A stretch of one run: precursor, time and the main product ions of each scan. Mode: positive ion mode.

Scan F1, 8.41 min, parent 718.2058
499.147	19
616.173	100
617.179	40
618.190	25
632.163	21
633.175	17
674.135	19
697.135	17
715.190	17
718.216	25

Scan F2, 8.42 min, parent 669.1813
519.144	16
535.726	14
555.155	14
557.159	52
614.210	15
615.180	16
616.179	100
617.179	31
654.173	18
656.156	16

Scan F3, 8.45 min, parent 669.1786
207.029	11
221.093	12
281.954	11
299.052	10
498.157	12
557.159	26
558.166	13
601.140	14
616.173	100
617.178	39

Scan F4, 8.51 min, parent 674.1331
498.145	11
520.869	8
521.134	12
557.160	21
558.167	9
616.174	100
617.181	39
656.166	21
657.168	13
674.132	37

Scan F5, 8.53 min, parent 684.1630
499.150	9
521.135	15
522.140	14
594.164	12
617.168	10
646.184	12
654.176	15
656.166	100
657.172	40
684.166	9

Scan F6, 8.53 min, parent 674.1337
522.138	9
557.160	25
593.164	10
614.184	9
616.175	100
617.179	55
638.157	10
656.165	26
657.174	15
674.134	51

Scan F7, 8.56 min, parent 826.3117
140.996	13
225.001	13
305.139	11
417.178	12
507.307	11
558.160	13
614.164	11
616.175	100
617.174	45
701.514	11

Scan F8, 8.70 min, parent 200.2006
105.073	8
110.934	8
139.168	8
151.968	10
153.104	8
158.153	8
174.972	8
177.959	8
189.082	8
200.201	100

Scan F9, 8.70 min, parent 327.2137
170.154	15
172.977	12
189.946	12
267.075	12
268.272	13
283.280	15
285.281	11
300.067	15
318.945	11
327.213	100

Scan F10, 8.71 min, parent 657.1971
557.162	27
558.166	11
614.183	9
615.182	5
616.174	100
617.179	55
617.280	5
618.180	15

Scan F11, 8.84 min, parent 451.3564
171.076	14
172.080	21
187.075	60
197.099	16
199.072	26
208.087	12
213.094	18
270.153	12
449.321	18
451.353	100

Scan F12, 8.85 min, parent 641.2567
181.897	84
246.901	78
250.103	78
303.191	81
336.016	89
344.176	100
449.911	78
511.146	90
528.696	81
566.357	98

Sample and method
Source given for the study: mixed oral bacterial isolates
MS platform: maXis
Medium: SHI medium with sucrose
Material: biofilm extract
Data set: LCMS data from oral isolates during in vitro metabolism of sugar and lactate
